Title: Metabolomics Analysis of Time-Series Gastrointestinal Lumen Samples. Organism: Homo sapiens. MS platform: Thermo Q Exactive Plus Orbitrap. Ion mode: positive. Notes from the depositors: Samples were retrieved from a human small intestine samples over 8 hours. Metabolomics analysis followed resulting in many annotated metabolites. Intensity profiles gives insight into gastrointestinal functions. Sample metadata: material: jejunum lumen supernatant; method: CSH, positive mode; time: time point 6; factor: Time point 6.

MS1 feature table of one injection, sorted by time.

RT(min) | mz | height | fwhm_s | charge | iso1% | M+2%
3.07 | 642.517 | 1.0e5 | 3 | - | - | -
3.07 | 196.119 | 1.0e5 | 7 | - | - | -
3.07 | 281.268 | 1.0e5 | 5 | - | - | -
3.07 | 275.279 | 9.6e4 | 3 | - | - | -
3.07 | 770.671 | 9.5e4 | 2 | - | - | -
3.07 | 219.196 | 8.6e4 | 20 | - | - | -
3.08 | 236.168 | 5.5e5 | 3 | - | - | -
3.08 | 552.405 | 4.6e5 | 2 | 1 | 33 | -
3.08 | 142.004 | 3.2e5 | 10 | - | - | -
3.08 | 214.068 | 2.1e5 | 11 | - | - | -
3.08 | 784.688 | 2.1e5 | 3 | 1 | 48 | -
3.08 | 294.244 | 1.7e5 | 3 | - | - | -
3.08 | 271.264 | 1.3e5 | 2 | - | - | -
3.08 | 390.359 | 1.2e5 | 3 | - | - | -
3.08 | 302.307 | 1.2e5 | 5 | - | - | -
3.08 | 158.035 | 1.1e5 | 12 | - | - | -
3.08 | 218.152 | 1.1e5 | 4 | - | - | -
3.09 | 565.229 | 2.6e5 | 4 | - | - | -
3.09 | 332.296 | 2.0e5 | 2 | - | - | -
3.09 | 359.328 | 1.7e5 | 3 | - | - | -
3.09 | 493.230 | 1.4e5 | 4 | - | - | -
3.09 | 213.229 | 1.4e5 | 7 | - | - | -
3.09 | 598.491 | 1.3e5 | 2 | - | - | -
3.09 | 343.333 | 2.4e5 | 8 | - | - | -
3.09 | 214.116 | 1.5e5 | 6 | - | - | -
3.10 | 554.465 | 1.8e5 | 2 | - | - | -
3.11 | 580.366 | 9.0e4 | 3 | - | - | -
3.11 | 276.200 | 8.1e4 | 5 | - | - | -
3.12 | 356.911 | 2.5e5 | 5 | - | - | -
3.12 | 510.438 | 2.1e5 | 3 | 1 | 31 | -
3.12 | 472.904 | 1.3e5 | 5 | - | - | -
3.12 | 210.059 | 8.6e4 | 4 | - | - | -
3.12 | 216.923 | 3.6e5 | 6 | - | - | -
3.12 | 187.062 | 2.8e5 | 7 | - | - | -
3.12 | 446.349 | 2.5e5 | 3 | - | - | -
3.12 | 225.210 | 1.6e5 | 5 | - | - | -
3.12 | 278.894 | 1.6e5 | 6 | - | - | -
3.12 | 158.036 | 9.9e4 | 4 | - | - | -
3.12 | 217.106 | 9.7e4 | 5 | - | - | -
3.12 | 414.870 | 8.9e4 | 5 | - | - | -
3.13 | 451.304 | 2.9e5 | 4 | - | - | -
3.13 | 395.278 | 2.6e5 | 2 | - | - | -
3.13 | 220.935 | 2.2e5 | 6 | - | - | -
3.13 | 466.412 | 1.8e5 | 2 | - | - | -
3.13 | 158.965 | 1.7e5 | 7 | - | - | -
3.13 | 196.160 | 1.5e5 | 92 | - | - | -
3.13 | 474.381 | 1.4e5 | 4 | 1 | 45 | -
3.13 | 510.357 | 1.1e5 | 4 | - | - | -
3.13 | 297.291 | 8.8e4 | 20 | - | - | -
3.13 | 291.244 | 8.1e4 | 7 | - | - | -
3.14 | 218.921 | 1.4e5 | 5 | - | - | -
3.14 | 598.850 | 8.3e4 | 3 | - | - | -
3.15 | 188.055 | 2.9e5 | 7 | - | - | -
3.15 | 362.928 | 2.8e5 | 7 | - | - | -
3.15 | 430.915 | 2.8e5 | 6 | - | - | -
3.15 | 214.109 | 2.2e5 | 5 | - | - | -
3.15 | 352.899 | 2.0e5 | 6 | - | - | -
3.15 | 422.386 | 1.5e5 | 2 | 2 | 28 | -
3.15 | 424.898 | 1.3e5 | 5 | - | - | -
3.15 | 164.931 | 1.2e5 | 4 | - | - | -
3.15 | 466.887 | 1.1e5 | 5 | - | - | -
3.15 | 239.226 | 9.5e4 | 4 | - | - | -
3.15 | 429.242 | 2.0e5 | 4 | 1 | 16 | -
3.15 | 252.047 | 1.2e5 | 3 | - | - | -
3.15 | 488.874 | 1.2e5 | 5 | - | - | -
3.15 | 346.882 | 1.1e5 | 5 | - | - | -
3.15 | 398.899 | 1.1e5 | 5 | - | - | -
3.16 | 420.887 | 1.5e5 | 5 | - | - | -
3.16 | 540.891 | 9.8e4 | 5 | - | - | -
3.16 | 144.175 | 9.1e4 | 8 | - | - | -
3.16 | 534.874 | 8.9e4 | 4 | - | - | -
3.16 | 196.222 | 8.4e4 | 4 | - | - | -
3.17 | 435.324 | 1.6e5 | 4 | - | - | -
3.17 | 294.940 | 1.4e5 | 7 | - | - | -
3.17 | 215.106 | 9.6e4 | 14 | - | - | -
3.17 | 196.157 | 8.3e4 | 5 | - | - | -
3.18 | 214.036 | 4.7e5 | 4 | - | - | -
3.18 | 356.281 | 2.1e5 | 2 | - | - | -
3.18 | 408.312 | 1.9e5 | 4 | - | - | -
3.18 | 249.186 | 1.9e5 | 2 | - | - | -
3.18 | 196.220 | 1.2e5 | 10 | - | - | -
3.18 | 450.359 | 9.9e4 | 3 | - | - | -
3.19 | 214.150 | 5.1e5 | 7 | - | - | -
3.19 | 284.296 | 3.3e5 | 3 | - | - | -
3.19 | 438.350 | 1.8e5 | 3 | - | - | -
3.19 | 144.139 | 8.2e4 | 5 | - | - | -
3.19 | 561.420 | 5.5e5 | 2 | - | - | -
3.19 | 557.270 | 4.9e5 | 4 | 1 | 32 | -
3.19 | 575.436 | 4.2e5 | 2 | - | - | -
3.19 | 320.257 | 2.4e5 | 16 | - | - | -
3.19 | 318.242 | 1.9e5 | 27 | - | - | -
3.19 | 693.244 | 1.6e5 | 3 | - | - | -
3.19 | 336.252 | 1.6e5 | 4 | - | - | -
3.19 | 138.092 | 1.1e5 | 8 | - | - | -
3.19 | 294.244 | 9.3e4 | 5 | - | - | -
3.20 | 140.069 | 4.1e5 | 4 | - | - | -
3.20 | 281.268 | 1.5e5 | 6 | - | - | -
3.20 | 232.115 | 1.2e5 | 5 | - | - | -
3.20 | 625.258 | 8.2e4 | 2 | - | - | -
3.21 | 465.301 | 2.1e5 | 3 | - | - | -
3.21 | 430.354 | 1.9e5 | 2 | - | - | -
3.21 | 881.569 | 1.8e5 | 2 | - | - | -
3.22 | 236.168 | 4.8e5 | 4 | - | - | -
3.22 | 265.254 | 4.6e5 | 3 | - | - | -
3.22 | 472.402 | 3.9e5 | 4 | - | - | -
3.22 | 460.345 | 3.7e5 | 3 | - | - | -
3.22 | 363.254 | 3.2e5 | 4 | - | - | -
3.22 | 483.265 | 3.2e5 | 4 | 1 | 26 | -
3.22 | 198.177 | 3.0e5 | 22 | - | - | -
3.22 | 210.059 | 1.1e5 | 6 | - | - | -
3.22 | 443.277 | 8.9e4 | 2 | - | - | -
3.22 | 551.253 | 3.1e5 | 4 | - | - | -
3.22 | 506.272 | 2.6e5 | 4 | - | - | -
3.22 | 458.386 | 1.9e5 | 2 | - | - | -
3.22 | 197.168 | 1.4e5 | 15 | - | - | -
3.22 | 302.142 | 1.1e5 | 28 | - | - | -
3.23 | 619.240 | 2.8e5 | 4 | - | - | -
3.23 | 298.275 | 2.0e5 | 4 | - | - | -
3.24 | 125.108 | 3.2e5 | 39 | - | - | -
3.24 | 196.121 | 1.1e5 | 6 | - | - | -
3.25 | 131.163 | 4.5e5 | 12 | - | - | -
3.25 | 811.573 | 4.4e5 | 3 | 1 | 56 | -
3.25 | 214.144 | 3.4e5 | 6 | - | - | -
3.25 | 214.113 | 2.3e5 | 3 | - | - | -
3.25 | 214.063 | 1.7e5 | 6 | - | - | -
3.25 | 472.904 | 1.4e5 | 4 | - | - | -
3.25 | 230.141 | 1.1e5 | 1 | - | - | -
3.26 | 214.075 | 4.1e5 | 5 | - | - | -
3.26 | 356.911 | 2.1e5 | 3 | - | - | -
3.26 | 804.550 | 2.0e5 | 3 | - | - | -
3.26 | 336.291 | 1.4e5 | 2 | - | - | -
3.26 | 196.179 | 1.2e5 | 14 | - | - | -
3.26 | 310.312 | 1.2e5 | 2 | - | - | -
3.26 | 424.898 | 1.2e5 | 2 | - | - | -
3.26 | 540.891 | 1.1e5 | 2 | - | - | -
3.27 | 214.110 | 3.0e5 | 10 | - | - | -
3.27 | 278.894 | 1.6e5 | 2 | - | - | -
3.27 | 130.162 | 8.4e4 | 24 | - | - | -
3.28 | 172.207 | 1.2e5 | 5 | - | - | -
3.28 | 138.128 | 1.2e5 | 5 | - | - | -
3.28 | 460.271 | 1.2e5 | 4 | - | - | -
3.28 | 458.422 | 1.1e5 | 4 | - | - | -
3.29 | 282.280 | 3.2e5 | 29 | - | - | -
3.29 | 241.174 | 1.7e5 | 11 | - | - | -
3.29 | 140.069 | 1.4e5 | 1 | - | - | -
3.29 | 315.211 | 1.2e5 | 7 | - | - | -
3.29 | 352.248 | 9.3e4 | 4 | - | - | -
3.29 | 241.228 | 8.5e4 | 6 | - | - | -
3.29 | 236.168 | 4.7e5 | 3 | - | - | -
3.29 | 390.281 | 1.6e5 | 3 | - | - | -
3.29 | 214.958 | 1.4e5 | 9 | - | - | -
3.29 | 153.139 | 1.4e5 | 14 | - | - | -
3.29 | 336.252 | 1.4e5 | 2 | - | - | -
3.29 | 525.174 | 1.3e5 | 2 | - | - | -
3.29 | 458.459 | 1.3e5 | 2 | - | - | -
3.29 | 228.197 | 1.0e5 | 5 | - | - | -
3.29 | 218.152 | 8.4e4 | 7 | - | - | -
3.30 | 357.338 | 2.7e5 | 2 | - | - | -
3.30 | 301.196 | 1.9e5 | 4 | - | - | -
3.30 | 341.318 | 1.9e5 | 9 | - | - | -
3.30 | 401.375 | 1.6e5 | 2 | - | - | -
3.30 | 359.328 | 1.5e5 | 3 | - | - | -
3.30 | 444.443 | 1.5e5 | 2 | - | - | -
3.30 | 164.931 | 1.3e5 | 5 | - | - | -
3.30 | 260.152 | 1.0e5 | 5 | - | - | -
3.31 | 534.373 | 2.9e5 | 2 | - | - | -
3.31 | 439.353 | 1.1e5 | 3 | - | - | -
3.31 | 136.105 | 8.8e4 | 5 | - | - | -
3.32 | 214.116 | 1.6e5 | 6 | - | - | -
3.32 | 489.315 | 1.5e5 | 2 | - | - | -
3.32 | 158.191 | 8.6e4 | 14 | - | - | -
3.32 | 217.099 | 8.1e4 | 9 | - | - | -
3.32 | 180.103 | 1.4e5 | 13 | - | - | -
3.32 | 198.133 | 8.7e4 | 4 | - | - | -
3.32 | 291.244 | 8.4e4 | 6 | - | - | -
3.32 | 284.911 | 8.3e4 | 14 | - | - | -
3.33 | 381.299 | 3.3e5 | 4 | 1 | 33 | -
3.33 | 466.887 | 1.2e5 | 10 | - | - | -
3.33 | 140.998 | 1.0e5 | 14 | - | - | -
3.34 | 214.151 | 3.8e5 | 5 | - | - | -
3.34 | 214.063 | 1.1e5 | 7 | - | - | -
3.34 | 196.121 | 8.9e4 | 5 | - | - | -
3.35 | 225.197 | 1.4e5 | 11 | - | - | -
3.35 | 142.160 | 9.4e4 | 15 | - | - | -
3.36 | 142.997 | 2.5e5 | 58 | - | - | -
3.36 | 258.151 | 1.0e5 | 4 | - | - | -
3.36 | 358.310 | 9.5e4 | 1 | - | - | -
3.37 | 336.327 | 2.5e5 | 3 | - | - | -
3.37 | 628.198 | 1.8e5 | 3 | 1 | 48 | -
3.37 | 217.106 | 1.3e5 | 9 | - | - | -
3.37 | 456.858 | 1.0e5 | 5 | - | - | -
3.37 | 183.194 | 9.2e4 | 3 | - | - | -
3.38 | 252.047 | 1.1e5 | 10 | - | - | -
3.38 | 381.385 | 8.6e4 | 2 | - | - | -
3.38 | 214.113 | 1.7e5 | 5 | - | - | -
3.38 | 237.078 | 1.4e5 | 4 | - | - | -
3.38 | 141.139 | 1.1e5 | 6 | - | - | -
3.38 | 1006.722 | 8.3e4 | 2 | - | - | -
3.39 | 342.870 | 8.5e4 | 2 | - | - | -
3.40 | 626.351 | 1.4e5 | 8 | 1 | 29 | -
3.40 | 336.252 | 1.1e5 | 5 | - | - | -
3.40 | 178.134 | 9.4e4 | 6 | - | - | -
3.41 | 297.291 | 1.2e5 | 5 | - | - | -
3.41 | 173.079 | 9.0e4 | 8 | - | - | -
3.41 | 196.156 | 8.1e4 | 5 | - | - | -
3.42 | 198.177 | 2.8e5 | 7 | - | - | -
3.42 | 198.236 | 8.3e4 | 5 | - | - | -
3.43 | 225.210 | 1.7e5 | 11 | - | - | -
3.43 | 530.862 | 9.0e4 | 3 | - | - | -
3.43 | 498.903 | 9.0e4 | 3 | - | - | -
3.44 | 142.004 | 3.8e5 | 25 | - | - | -
3.44 | 214.144 | 2.3e5 | 2 | - | - | -
3.44 | 196.162 | 1.4e5 | 14 | - | - | -
3.44 | 239.226 | 9.0e4 | 8 | - | - | -
3.44 | 701.621 | 2.9e5 | 2 | 1 | 46 | -
3.44 | 398.899 | 1.3e5 | 4 | - | - | -
3.44 | 298.275 | 1.2e5 | 9 | - | - | -
3.44 | 122.097 | 1.1e5 | 5 | - | - | -
3.44 | 598.850 | 9.9e4 | 3 | - | - | -
3.44 | 410.858 | 8.5e4 | 5 | - | - | -
3.44 | 214.117 | 8.3e4 | 5 | - | - | -
3.45 | 608.879 | 1.1e5 | 4 | - | - | -
3.45 | 166.098 | 1.0e5 | 5 | - | - | -
3.45 | 218.085 | 9.3e4 | 14 | - | - | -
3.45 | 304.262 | 9.0e4 | 7 | - | - | -
3.45 | 354.896 | 8.7e4 | 9 | - | - | -
3.46 | 278.894 | 2.2e5 | 11 | - | - | -
3.47 | 140.998 | 9.7e4 | 9 | - | - | -
3.48 | 180.103 | 1.4e5 | 6 | - | - | -
3.50 | 449.339 | 4.6e5 | 6 | 1 | 35 | -
3.50 | 209.082 | 2.0e5 | 3 | - | - | -
3.50 | 481.255 | 4.5e5 | 3 | - | - | -
3.50 | 261.149 | 3.8e5 | 2 | - | - | -
3.50 | 819.520 | 3.7e5 | 2 | - | - | -
3.50 | 123.099 | 2.0e5 | 3 | - | - | -
3.50 | 191.071 | 1.8e5 | 2 | - | - | -
3.50 | 549.243 | 1.7e5 | 3 | - | - | -
3.50 | 200.883 | 1.5e5 | 2 | - | - | -
3.50 | 304.176 | 1.3e5 | 2 | - | - | -
3.51 | 610.434 | 3.7e5 | 3 | - | - | -
3.51 | 123.102 | 1.2e5 | 3 | - | - | -
3.52 | 454.294 | 3.0e5 | 3 | - | - | -
3.52 | 431.240 | 2.2e5 | 4 | - | - | -
3.53 | 214.958 | 1.3e5 | 6 | - | - | -
3.53 | 388.344 | 4.1e5 | 4 | - | - | -
3.53 | 783.578 | 3.1e5 | 1 | 1 | 49 | -
3.53 | 540.892 | 2.0e5 | 14 | - | - | -
3.53 | 472.438 | 1.9e5 | 2 | - | - | -
3.54 | 458.422 | 2.7e5 | 2 | - | - | -
3.54 | 304.180 | 1.1e5 | 4 | - | - | -
3.55 | 196.222 | 8.8e4 | 9 | - | - | -
3.56 | 461.448 | 2.2e5 | 2 | - | - | -
3.56 | 447.433 | 4.0e5 | 2 | 1 | 24 | -
3.56 | 405.386 | 3.0e5 | 3 | 1 | 31 | -
3.56 | 196.160 | 1.6e5 | 14 | - | - | -
3.56 | 214.068 | 1.5e5 | 2 | - | - | -
3.56 | 658.445 | 1.4e5 | 4 | - | - | -
3.57 | 214.145 | 4.9e5 | 8 | - | - | -
3.57 | 214.106 | 4.0e5 | 29 | - | - | -
3.57 | 534.874 | 1.3e5 | 13 | - | - | -
3.58 | 492.886 | 8.8e4 | 3 | - | - | -
3.59 | 395.315 | 2.7e5 | 3 | 1 | 34 | -
3.59 | 478.180 | 1.4e5 | 2 | - | - | -
3.59 | 160.032 | 8.1e4 | 7 | - | - | -
3.59 | 424.898 | 1.7e5 | 13 | - | - | -
3.59 | 173.079 | 1.5e5 | 6 | - | - | -
3.59 | 239.226 | 1.4e5 | 5 | - | - | -
3.59 | 217.106 | 1.4e5 | 9 | - | - | -
3.59 | 346.882 | 1.4e5 | 14 | - | - | -
3.59 | 410.858 | 1.0e5 | 5 | - | - | -
3.60 | 258.151 | 9.5e4 | 10 | - | - | -
3.61 | 750.603 | 1.2e5 | 6 | - | - | -
3.61 | 738.509 | 8.5e4 | 4 | - | - | -
3.62 | 142.004 | 3.4e5 | 10 | - | - | -
3.62 | 198.177 | 2.8e5 | 14 | - | - | -
3.62 | 413.255 | 1.3e5 | 3 | - | - | -
3.62 | 122.097 | 1.0e5 | 2 | - | - | -
3.62 | 354.896 | 8.3e4 | 7 | - | - | -
3.62 | 598.850 | 8.2e4 | 10 | - | - | -
3.62 | 159.027 | 1.1e5 | 32 | - | - | -
3.62 | 140.998 | 1.1e5 | 15 | - | - | -
3.63 | 196.121 | 9.2e4 | 15 | - | - | -
3.63 | 211.194 | 8.6e4 | 13 | - | - | -
3.64 | 466.887 | 1.4e5 | 10 | - | - | -
3.64 | 210.059 | 1.1e5 | 4 | - | - | -
3.64 | 524.845 | 9.9e4 | 11 | - | - | -
3.64 | 144.139 | 8.2e4 | 2 | - | - | -
3.65 | 125.987 | 9.7e4 | 9 | - | - | -
3.65 | 411.341 | 9.1e4 | 5 | - | - | -
3.65 | 130.162 | 9.1e4 | 19 | - | - | -
3.65 | 449.324 | 1.7e5 | 3 | - | - | -
3.65 | 252.047 | 1.4e5 | 6 | - | - | -
3.65 | 213.229 | 1.3e5 | 5 | - | - | -
3.65 | 381.299 | 1.0e5 | 6 | - | - | -
3.65 | 751.607 | 8.8e4 | 5 | - | - | -
3.66 | 368.426 | 4.0e5 | 3 | 1 | 31 | -
3.66 | 626.351 | 1.4e5 | 6 | - | - | -
3.66 | 538.147 | 1.2e5 | 2 | - | - | -
3.66 | 237.077 | 1.0e5 | 5 | - | - | -
3.67 | 131.163 | 5.3e5 | 3 | - | - | -
3.67 | 214.068 | 1.6e5 | 7 | - | - | -
3.67 | 456.858 | 1.3e5 | 2 | - | - | -
3.67 | 158.035 | 1.2e5 | 10 | - | - | -
3.67 | 608.879 | 1.1e5 | 6 | - | - | -
3.68 | 987.693 | 1.3e5 | 3 | - | - | -
3.68 | 196.223 | 8.4e4 | 8 | - | - | -
3.69 | 407.351 | 3.2e5 | 3 | - | - | -
3.69 | 530.863 | 9.8e4 | 4 | - | - | -
3.69 | 430.427 | 2.8e5 | 2 | - | - | -
3.69 | 198.196 | 1.2e5 | 2 | - | - | -
3.69 | 613.389 | 8.4e4 | 2 | - | - | -
3.70 | 398.899 | 9.3e4 | 3 | - | - | -
3.71 | 214.151 | 4.0e5 | 4 | - | - | -
3.71 | 414.870 | 1.3e5 | 4 | - | - | -
3.72 | 312.327 | 1.3e5 | 3 | - | - | -
3.72 | 214.113 | 1.9e5 | 14 | - | - | -
3.72 | 128.954 | 1.0e5 | 11 | - | - | -
3.72 | 232.115 | 9.8e4 | 30 | - | - | -
3.74 | 214.031 | 5.3e5 | 14 | - | - | -
3.74 | 350.255 | 2.7e5 | 4 | - | - | -
3.74 | 534.373 | 2.3e5 | 2 | 1 | 34 | -
3.74 | 315.211 | 1.1e5 | 4 | - | - | -
3.74 | 614.411 | 9.8e4 | 2 | - | - | -
3.75 | 489.315 | 3.1e5 | 2 | 1 | 35 | -
3.75 | 158.965 | 2.8e5 | 49 | - | - | -
3.75 | 576.419 | 2.7e5 | 2 | - | - | -
3.75 | 590.435 | 2.2e5 | 3 | - | - | -
3.75 | 481.286 | 2.1e5 | 3 | - | - | -
3.75 | 532.393 | 1.5e5 | 2 | - | - | -
3.75 | 506.341 | 1.4e5 | 2 | - | - | -
3.75 | 336.252 | 1.4e5 | 4 | - | - | -
3.75 | 140.069 | 1.4e5 | 2 | - | - | -
3.75 | 359.328 | 1.1e5 | 2 | - | - | -
3.75 | 451.363 | 9.9e4 | 4 | - | - | -
3.75 | 236.168 | 3.6e5 | 3 | - | - | -
3.75 | 382.381 | 2.4e5 | 3 | - | - | -
3.75 | 697.660 | 2.2e5 | 2 | 1 | 41 | -
3.75 | 425.448 | 1.9e5 | 3 | - | - | -
3.75 | 439.464 | 1.5e5 | 3 | - | - | -
3.75 | 482.289 | 1.1e5 | 2 | - | - | -
3.75 | 284.911 | 1.1e5 | 2 | - | - | -
3.76 | 675.679 | 4.1e5 | 2 | 1 | 48 | -
3.76 | 343.333 | 2.8e5 | 4 | - | - | -
3.76 | 142.160 | 9.5e4 | 5 | - | - | -
3.77 | 702.216 | 1.5e5 | 3 | - | - | -
3.77 | 704.215 | 1.2e5 | 2 | - | - | -
3.77 | 703.217 | 1.1e5 | 4 | - | - | -
3.77 | 218.152 | 1.1e5 | 4 | - | - | -
3.77 | 187.127 | 8.7e4 | 17 | - | - | -
3.77 | 214.061 | 8.6e4 | 9 | - | - | -
3.77 | 158.064 | 8.3e4 | 6 | - | - | -
3.78 | 214.036 | 4.3e5 | 4 | - | - | -
3.78 | 376.299 | 2.5e5 | 4 | 1 | 13 | -
3.78 | 750.603 | 2.0e5 | 3 | 1 | 73 | -
3.78 | 214.065 | 1.4e5 | 9 | - | - | -
3.78 | 466.381 | 8.7e4 | 7 | - | - | -
3.79 | 198.134 | 9.9e4 | 2 | - | - | -
3.79 | 195.187 | 8.1e4 | 5 | - | - | -
3.80 | 419.351 | 4.7e5 | 3 | 1 | 23 | -
3.80 | 442.427 | 2.9e5 | 3 | 1 | 31 | -
3.80 | 488.874 | 1.6e5 | 16 | - | - | -
3.80 | 319.337 | 1.3e5 | 2 | - | - | -
3.80 | 198.196 | 1.2e5 | 5 | - | - | -
3.80 | 598.850 | 9.7e4 | 9 | - | - | -
3.80 | 391.256 | 9.6e4 | 4 | - | - | -
3.80 | 152.948 | 9.0e4 | 3 | - | - | -
3.81 | 294.940 | 2.5e5 | 47 | - | - | -
3.81 | 210.059 | 1.2e5 | 5 | - | - | -
3.81 | 534.874 | 1.2e5 | 17 | - | - | -
3.82 | 159.027 | 8.7e4 | 4 | - | - | -
3.83 | 228.197 | 8.8e4 | 7 | - | - | -
3.84 | 434.019 | 8.6e4 | 14 | - | - | -
3.85 | 196.222 | 9.9e4 | 6 | - | - | -
3.85 | 992.744 | 2.1e5 | 3 | 1 | 63 | -
3.85 | 472.904 | 2.0e5 | 19 | - | - | -
3.85 | 710.538 | 1.7e5 | 3 | - | - | -
3.85 | 239.226 | 1.2e5 | 8 | - | - | -
3.85 | 412.855 | 9.1e4 | 4 | - | - | -
3.85 | 160.032 | 8.9e4 | 4 | - | - | -
3.86 | 424.898 | 1.9e5 | 18 | - | - | -
3.86 | 997.698 | 1.6e5 | 3 | 1 | 85 | -
3.86 | 831.578 | 1.2e5 | 6 | 1 | 38 | -
3.86 | 422.883 | 1.1e5 | 6 | - | - | -
3.87 | 740.525 | 3.2e5 | 4 | 1 | 29 | -
3.87 | 603.467 | 1.6e5 | 2 | - | - | -
3.88 | 158.035 | 1.2e5 | 10 | - | - | -
3.88 | 196.120 | 1.1e5 | 9 | - | - | -
3.88 | 298.275 | 1.1e5 | 3 | - | - | -
3.88 | 502.346 | 2.1e5 | 2 | - | - | -
3.88 | 589.451 | 1.9e5 | 2 | - | - | -
3.89 | 547.404 | 1.3e5 | 2 | - | - | -
3.89 | 1011.619 | 1.2e5 | 2 | - | - | -
3.89 | 196.219 | 1.1e5 | 9 | - | - | -
3.89 | 160.032 | 9.8e4 | 2 | - | - | -
3.90 | 506.422 | 3.4e5 | 11 | - | - | -
3.90 | 252.047 | 1.7e5 | 16 | - | - | -
3.90 | 196.179 | 1.4e5 | 35 | - | - | -
3.90 | 626.351 | 9.9e4 | 9 | - | - | -
3.91 | 414.870 | 1.2e5 | 18 | - | - | -
3.91 | 597.415 | 4.2e5 | 3 | 1 | 50 | -
